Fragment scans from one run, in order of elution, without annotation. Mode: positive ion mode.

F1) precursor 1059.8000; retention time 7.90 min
511.3529:12,512.4006:16,513.3793:6,529.4185:85,530.4167:100,531.4180:42,544.4393:7,632.4074:17,633.5109:27,634.5670:12

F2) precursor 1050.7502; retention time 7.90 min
104.1074:71,184.0742:100,258.1113:3,504.3471:10,511.3910:10,522.3578:69,529.4015:67

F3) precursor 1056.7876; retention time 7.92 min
104.1073:74,184.0740:100,258.1111:3,510.3840:10,511.3908:11,528.3948:70,529.4009:66

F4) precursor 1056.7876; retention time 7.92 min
510.3630:16,511.3962:16,527.7944:7,528.4322:95,529.3868:100,542.3956:7,543.4180:7,631.4877:26,632.4810:22

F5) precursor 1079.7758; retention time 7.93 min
104.1075:64,146.9824:4,346.3359:2,491.3034:2,492.3102:100,551.3838:45

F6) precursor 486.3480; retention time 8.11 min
106.8760:30,155.9992:26,177.9004:34,184.0501:30,296.2841:100,345.3285:91,352.2629:27,376.0767:29,456.9334:26

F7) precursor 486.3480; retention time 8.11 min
345.3248:23,346.3596:36,425.5127:3,426.2798:2,467.6787:6,468.3761:42,469.3697:100

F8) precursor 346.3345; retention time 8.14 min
93.1121:17,97.1184:15,121.1171:37,135.0788:46,149.1415:31,158.1844:16,254.3090:50,272.3080:100,310.3214:15,328.3026:37

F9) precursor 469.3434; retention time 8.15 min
272.2740:10,286.2560:2,315.3692:8,413.0367:25,414.0297:3,425.4191:11,426.2745:100,450.2625:4,451.3463:12,452.3495:2

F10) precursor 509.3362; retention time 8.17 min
133.0466:2,184.0299:11,315.2222:2,327.1616:4,448.2559:94,453.3170:3,466.2696:100,491.2883:18

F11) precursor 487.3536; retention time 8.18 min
155.0108:3,198.0535:2,216.0632:2,273.3007:4,316.3442:7,346.3347:14,347.3383:100,469.3606:2

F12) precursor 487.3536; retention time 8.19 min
347.3527:39,427.3361:2,469.3914:22,470.3247:100

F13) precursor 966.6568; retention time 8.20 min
339.3038:16,462.3482:17,469.3344:21,478.9198:3,480.2819:100,481.4352:3,486.7452:12,487.3815:86,905.5474:4,948.5731:3

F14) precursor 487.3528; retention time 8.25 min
199.2563:3,346.3549:38,426.2543:5,468.6704:17,469.3759:100

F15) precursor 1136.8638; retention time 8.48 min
289.1779:81,349.2676:35,407.3752:60,425.3563:24,462.9419:24,465.3068:24,504.5235:24,1118.1155:88,1118.9463:47,1119.5991:100

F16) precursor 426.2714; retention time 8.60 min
105.0882:11,106.0503:8,225.0843:15,226.1148:32,227.0990:21,301.1123:15,302.1501:76,303.1389:100,330.0070:6,331.1955:10

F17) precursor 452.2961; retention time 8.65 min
123.0904:4,185.1300:4,239.1345:5,268.2203:87,392.1440:11,406.4902:4,416.4112:10,420.3498:6,434.4166:77,435.3389:100

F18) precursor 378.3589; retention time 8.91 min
156.0945:28,157.0702:26,332.0654:4,333.2651:100,360.2415:9

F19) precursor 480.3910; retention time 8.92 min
271.2594:7,281.1123:10,315.3731:6,364.2677:8,420.3058:7,435.3854:8,444.4474:4,461.4354:13,462.4696:50,463.3351:100

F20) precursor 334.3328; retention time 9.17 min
97.1134:42,101.0821:22,113.0732:28,247.3113:27,274.2031:35,288.2631:17,289.3103:40,298.2560:30,316.2801:100,317.2533:71

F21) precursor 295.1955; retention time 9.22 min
151.1789:8,181.1184:9,207.0760:6,235.2641:11,237.2275:14,249.2618:8,253.2432:7,259.2192:18,276.3283:7,277.2074:100

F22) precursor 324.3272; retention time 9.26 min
123.1250:8,194.1949:10,264.2318:32,266.2579:8,267.1865:16,282.3024:10,289.2845:9,296.2798:16,306.2614:100,307.1932:23

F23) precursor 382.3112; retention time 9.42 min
159.1593:6,173.1595:6,255.2563:3,300.2436:100,322.3318:5,341.3362:4,364.2223:30,365.3376:8

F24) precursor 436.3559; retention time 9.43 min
124.9546:50,183.9977:92,195.1379:4,332.1494:17,376.3629:10,391.2569:100,400.3855:7,417.4984:12,418.3381:46,419.3512:11

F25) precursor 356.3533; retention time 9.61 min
267.0859:4,268.1071:7,296.3301:11,298.3373:6,310.2901:10,311.1310:4,324.2345:6,338.1817:74,339.2614:14,356.3511:100

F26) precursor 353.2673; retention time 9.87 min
109.1150:34,123.0699:36,137.0960:23,151.1669:36,165.1376:17,191.1365:24,193.1794:30,293.2800:21,317.2255:38,335.2918:100

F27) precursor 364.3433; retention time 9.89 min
251.2689:3,271.2156:5,272.2782:34,290.3342:18,304.2813:2,305.1739:13,346.4297:34,347.3395:100

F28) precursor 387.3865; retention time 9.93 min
324.3277:9,325.3307:22,326.3338:100,387.3866:21

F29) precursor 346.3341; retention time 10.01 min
97.1144:7,121.0889:12,135.0730:14,149.0911:8,253.2779:17,254.2557:50,271.2917:37,272.2501:100,290.2679:9,328.3036:9

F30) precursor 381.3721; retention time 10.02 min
125.0453:5,137.1645:5,151.1350:7,293.1952:9,307.2042:6,321.1799:16,335.3370:6,345.3356:14,363.2562:100,364.2489:14

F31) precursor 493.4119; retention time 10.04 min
133.0215:41,177.0637:35,221.1234:9,255.1662:9,283.1174:100,299.2008:77,343.2297:40,405.3538:20,449.3105:21,475.4142:25

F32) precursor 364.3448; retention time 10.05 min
253.2885:7,254.2921:22,270.2624:3,271.3386:23,272.2931:100,290.2015:74,345.3758:16,346.3448:49

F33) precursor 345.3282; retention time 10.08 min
95.1112:5,97.1182:5,121.1071:7,135.0906:9,252.3072:13,253.2953:36,270.2805:31,271.2983:100,289.2794:12,327.2954:9

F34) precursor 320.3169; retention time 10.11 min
97.0654:96,107.1058:69,129.0809:81,138.0913:85,164.1078:81,239.0758:97,239.8614:91,302.2127:93,314.0785:100,314.9158:74

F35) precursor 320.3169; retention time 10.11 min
123.0733:13,180.2049:9,187.9120:5,195.1685:5,235.1431:7,260.1797:7,261.1653:11,284.1489:7,302.1692:32,303.2898:100

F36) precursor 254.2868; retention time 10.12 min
121.1557:91,122.1494:13,135.1465:100,136.1416:25,149.0826:43,150.0811:15,158.1577:17,163.1074:21,196.2373:9,236.2132:24

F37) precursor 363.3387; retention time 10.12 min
149.0781:3,247.0386:5,253.3032:20,271.2969:100,289.3091:69,307.2332:3,344.3721:15,345.3458:63

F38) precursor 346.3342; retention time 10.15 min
121.0808:16,135.0590:21,136.0905:11,254.2797:36,255.2634:39,271.2685:14,272.2700:68,273.2701:100,291.2193:13,329.3267:18

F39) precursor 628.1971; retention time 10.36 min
415.2311:11,477.4206:14,540.4053:12,565.5292:10,568.4229:20,583.4879:13,592.2033:14,609.5488:47,610.4739:100,611.4170:12

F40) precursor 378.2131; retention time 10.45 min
123.0789:8,137.1413:8,282.1079:7,290.2435:8,318.3091:14,320.2868:8,332.3041:8,342.2505:8,360.2622:100,361.3137:39

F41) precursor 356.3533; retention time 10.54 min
152.1531:9,182.1939:11,268.2208:9,296.2345:20,298.1336:8,312.3032:9,320.2907:22,321.1778:9,338.2906:100,339.2496:41

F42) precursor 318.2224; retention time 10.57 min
196.1667:23,207.2203:19,222.2349:15,237.1852:14,262.2757:33,283.1649:19,299.2493:23,300.2548:100,301.1837:53,303.1611:17

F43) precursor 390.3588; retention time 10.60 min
123.1077:13,179.1643:11,303.1994:10,332.2843:13,345.2562:21,346.3354:13,354.3552:22,362.3376:11,372.2885:100,373.1782:24

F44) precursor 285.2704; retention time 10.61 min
83.0993:93,109.1163:48,111.1058:46,121.0472:43,122.1508:53,135.1169:68,136.0728:100,150.1483:95,164.1685:62,238.2748:90

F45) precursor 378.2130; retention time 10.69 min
99.0768:7,109.1500:7,123.1033:9,248.2463:8,318.1702:17,332.2426:10,342.3394:10,359.3548:7,360.2795:100,361.2699:37

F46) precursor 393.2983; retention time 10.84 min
109.0665:6,123.0278:7,137.0351:5,151.1514:8,165.1345:6,233.2548:6,333.3490:8,335.2233:5,375.3523:64,393.3023:100

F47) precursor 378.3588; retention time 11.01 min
100.1124:87,135.0809:100

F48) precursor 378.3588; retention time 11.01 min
100.0819:100,113.1360:4,115.0412:3,135.0454:87,318.2339:5,321.2176:2,342.2874:3,360.2740:35,361.4044:20,369.2201:2

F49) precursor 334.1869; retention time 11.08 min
101.1259:19,113.1459:12,123.1453:11,149.1266:13,169.1189:17,171.1792:14,274.2195:19,299.1998:12,316.1929:100,317.1966:39

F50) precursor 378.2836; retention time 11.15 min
100.1125:84,135.0811:100,378.2855:27

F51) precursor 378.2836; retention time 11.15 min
100.1186:100,123.1278:2,135.0128:96,279.3209:3,290.3259:2,318.2732:4,342.3763:3,360.3123:22,361.2922:4

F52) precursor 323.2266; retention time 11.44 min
123.1165:12,179.2076:9,209.1176:10,235.0365:15,262.2882:8,263.1970:16,265.2709:21,287.2239:23,305.2069:100,306.2883:11

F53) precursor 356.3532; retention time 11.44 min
268.0714:12,296.2597:21,310.1483:10,311.3420:14,320.2326:14,324.3277:53,325.3268:20,338.2757:100,339.3339:25,356.3508:70

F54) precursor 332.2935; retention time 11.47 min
240.2698:1,332.2941:100

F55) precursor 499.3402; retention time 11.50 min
251.1434:14,253.1238:18,367.2170:15,369.2083:15,411.2772:26,425.2972:18,439.3591:36,441.3759:22,481.2543:100,482.3776:35

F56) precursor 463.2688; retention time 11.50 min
301.1368:100,302.1502:3,351.1074:27,375.3412:2,403.3276:6,405.3523:3,427.3855:4,444.3875:10,445.3708:31,446.3643:3

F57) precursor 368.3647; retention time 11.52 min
293.9024:10,307.2121:17,308.2267:89,309.2490:13,310.2256:11,322.1987:10,324.3853:60,332.2884:13,350.2365:100,351.1782:14

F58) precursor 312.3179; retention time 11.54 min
128.1349:46,142.1119:84,143.0984:53,156.1519:56,157.1962:55,185.2338:48,227.2225:47,248.2812:100,255.2721:67,266.2456:48

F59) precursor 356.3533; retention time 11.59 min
268.2791:12,294.3521:7,296.1528:21,310.3030:16,311.2689:14,320.2586:9,324.3464:46,338.1832:100,339.2657:41,356.3581:55

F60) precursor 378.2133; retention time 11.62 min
99.1308:6,100.1198:25,123.0931:10,135.0131:33,318.2036:16,332.3436:7,342.3091:12,359.6598:8,360.2917:100,361.2832:7

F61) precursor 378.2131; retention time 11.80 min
97.1360:7,100.0907:18,122.8322:9,135.0317:22,315.0580:7,318.2315:18,342.1305:7,359.3323:7,360.2492:100,361.1838:17

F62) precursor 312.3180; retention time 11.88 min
311.2606:4,311.3155:100,311.3793:1,312.1793:1,312.2707:17,312.3200:39

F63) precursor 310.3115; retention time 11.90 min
128.0556:97,142.1172:48,156.1441:100,184.0721:55,198.2373:69,226.1806:74,247.2841:91,254.1564:54,265.2549:57,275.3000:56

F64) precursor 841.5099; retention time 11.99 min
483.1540:3,581.4591:100,711.5013:4,753.6714:8,767.5737:4,781.5590:10,797.5173:5,805.6319:4,822.7645:9,823.6109:28

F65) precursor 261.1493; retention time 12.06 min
123.0810:8,135.1170:5,159.1174:9,201.1277:13,201.1644:6,203.1062:8,203.1435:6,243.1747:12,243.2101:5,261.1470:100

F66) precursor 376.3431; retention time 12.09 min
89.0635:18,133.0965:13,151.0305:43,152.2003:21,222.1658:11,313.1968:12,316.3649:17,341.2565:14,358.2138:100,359.2561:34

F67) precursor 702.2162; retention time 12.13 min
429.0901:17,445.2294:18,613.5764:20,639.6611:17,641.5511:23,642.6146:32,666.5391:14,683.6173:100,684.5881:99,685.4865:16

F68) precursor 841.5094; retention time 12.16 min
581.6376:100,711.5477:13,753.5797:20,767.7749:10,781.6565:30,797.7268:10,805.7592:13,823.0609:27,823.7735:61,824.6483:10

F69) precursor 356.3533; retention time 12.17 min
267.0802:45,268.0216:100,268.9986:34,296.2409:30,298.2390:12,310.3587:14,311.2482:16,321.2660:12,338.2638:89,339.3161:40

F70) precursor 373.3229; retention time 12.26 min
128.9928:42,130.0089:33,146.9826:24,148.0190:22,242.0721:21,243.0890:31,260.1860:87,261.1347:100,355.3123:24,357.0547:50

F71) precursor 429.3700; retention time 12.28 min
255.1383:13,341.1681:39,355.2381:12,369.1459:23,371.1101:13,393.3568:11,395.3467:11,397.3763:11,411.2805:100,412.2695:20

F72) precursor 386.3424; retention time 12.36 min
259.2938:36,261.1864:23,304.2148:97,323.2567:23,325.3294:33,326.2117:39,341.1101:54,368.3152:100,369.2964:48,386.3399:71

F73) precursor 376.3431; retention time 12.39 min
109.0983:8,123.1337:12,294.1194:8,313.1950:10,316.3268:10,332.3496:7,340.3127:10,348.1769:11,358.2827:100,359.2973:70

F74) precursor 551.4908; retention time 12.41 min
475.3656:27,491.4452:4,492.7980:13,493.4380:100,495.2558:3,505.3641:3,515.3092:4,532.5034:3,533.4293:14

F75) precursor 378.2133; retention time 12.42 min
122.9100:10,290.2715:15,318.2323:10,320.1948:11,332.3273:14,334.2676:9,342.3138:8,359.4093:9,360.2877:100,361.2652:22

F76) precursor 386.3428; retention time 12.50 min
122.9836:14,137.0155:9,304.2591:100,312.1877:16,323.0714:21,324.3687:9,329.2334:13,341.2384:27,368.2266:71,369.1627:41

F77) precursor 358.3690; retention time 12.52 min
94.1262:11,270.2166:10,295.2607:11,297.2191:16,298.2346:34,313.2410:11,326.3099:10,328.0430:10,340.3094:100,341.2176:50

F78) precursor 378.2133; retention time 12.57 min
97.0975:11,123.0488:10,135.1127:8,290.2400:11,315.1173:8,318.2050:18,320.2180:12,342.2792:10,360.2142:100,361.1671:18

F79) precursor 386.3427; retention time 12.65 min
95.1336:28,123.1027:38,205.2085:42,259.2298:50,261.2814:43,304.2468:66,325.3053:27,341.2118:43,368.2290:100,369.2486:43

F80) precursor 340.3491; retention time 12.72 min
256.2889:35,257.2738:100,258.2622:17

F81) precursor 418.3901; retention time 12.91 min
97.0654:81,109.1020:99,113.0605:67,123.0812:100,123.1174:81,137.0970:62,138.0920:48,151.0352:94,311.2952:73,400.3232:76

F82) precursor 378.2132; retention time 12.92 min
99.0599:7,115.1165:8,123.0566:9,304.1761:9,318.2059:24,319.1177:12,332.3972:11,350.2323:7,360.2574:100,361.2539:14

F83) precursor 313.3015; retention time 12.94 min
312.2317:1,312.2462:1,312.2702:10,312.2991:100,312.3639:1,313.2731:2,313.3021:23

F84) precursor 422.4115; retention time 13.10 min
123.1027:6,362.2456:13,363.1764:6,364.4115:5,365.2883:6,376.1917:6,380.3598:5,386.3158:12,404.2798:100,405.3669:23

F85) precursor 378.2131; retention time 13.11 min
97.1173:9,123.0565:9,300.1908:6,318.2684:12,320.1455:8,333.1147:6,334.3238:8,342.2074:8,360.2568:100,361.2557:12

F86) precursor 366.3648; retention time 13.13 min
100.0993:72,101.1076:31,248.2240:29,266.2384:24,267.2091:14,282.2619:37,283.2552:100,284.2411:20,309.3580:15,366.3700:18

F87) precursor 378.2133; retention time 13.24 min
97.1049:8,123.1501:9,141.0965:8,315.0279:7,318.3419:9,320.3029:7,332.3742:8,342.3622:11,360.2809:100,361.2188:14

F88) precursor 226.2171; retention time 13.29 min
100.1266:72,138.0598:28,150.1496:100,152.1045:32,166.1429:61,192.1625:65,193.1080:79,194.1587:38,208.1268:97,209.1619:99

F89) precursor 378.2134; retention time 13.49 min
99.0786:6,113.1111:8,123.0873:10,290.2835:6,318.2519:19,320.1697:7,332.2715:6,342.3367:9,360.2347:100,361.3081:12

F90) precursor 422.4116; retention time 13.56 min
123.1114:6,334.2890:5,348.3488:5,362.1837:16,363.3086:7,364.3557:9,376.2555:9,386.3691:12,404.2811:100,405.3051:24

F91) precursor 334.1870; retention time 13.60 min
97.0609:14,101.0868:27,113.1093:14,115.1165:12,123.0958:21,224.1423:12,274.2343:30,276.2013:12,316.2857:100,317.1577:30

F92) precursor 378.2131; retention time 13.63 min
96.9706:10,123.1608:8,248.1830:6,290.2501:8,318.2809:15,332.1169:10,336.3548:6,342.2444:8,360.2322:100,361.3494:14

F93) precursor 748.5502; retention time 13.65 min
183.9899:82,476.3098:49,494.2683:100,504.3318:18,522.3463:36,687.5854:5,688.6500:8,729.5751:15,730.5659:38,731.5593:6

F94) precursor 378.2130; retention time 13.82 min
97.1329:13,111.1204:7,123.1459:9,318.3005:10,319.3070:8,320.1991:7,342.3922:9,359.3587:9,360.2845:100,361.3190:11

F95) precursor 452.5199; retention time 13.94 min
188.1632:5,364.2843:3,378.2980:4,392.1447:17,393.1873:8,406.2654:10,407.3416:5,416.3132:15,434.3094:100,435.3101:18

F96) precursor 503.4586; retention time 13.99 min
94.0655:23,293.2604:100,321.2918:100

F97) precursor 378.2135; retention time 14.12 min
123.0942:7,290.3346:10,304.1902:5,318.2797:15,332.2719:7,336.2640:6,342.3538:7,359.3764:12,360.2942:100,361.3730:8

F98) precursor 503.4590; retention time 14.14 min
94.0654:24,293.2601:100,321.2915:99

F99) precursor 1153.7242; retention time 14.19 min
611.5097:21,845.6847:20,846.4865:55,1023.6152:25,1039.9221:41,1095.8430:22,1103.8077:20,1110.0486:48,1121.7894:36,1135.8572:100

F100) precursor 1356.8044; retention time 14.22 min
296.1021:52,643.8124:27,831.4359:29,944.3507:30,978.7202:27,1047.9541:24,1049.6456:100,1114.4615:20,1323.0244:36,1339.3202:41

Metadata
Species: Homo sapiens
MS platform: LTQ Orbitrap Velos
Treatment: mock infection
Time: 24 h
Material: cells
Strain: HEK293T-ACE2
Study: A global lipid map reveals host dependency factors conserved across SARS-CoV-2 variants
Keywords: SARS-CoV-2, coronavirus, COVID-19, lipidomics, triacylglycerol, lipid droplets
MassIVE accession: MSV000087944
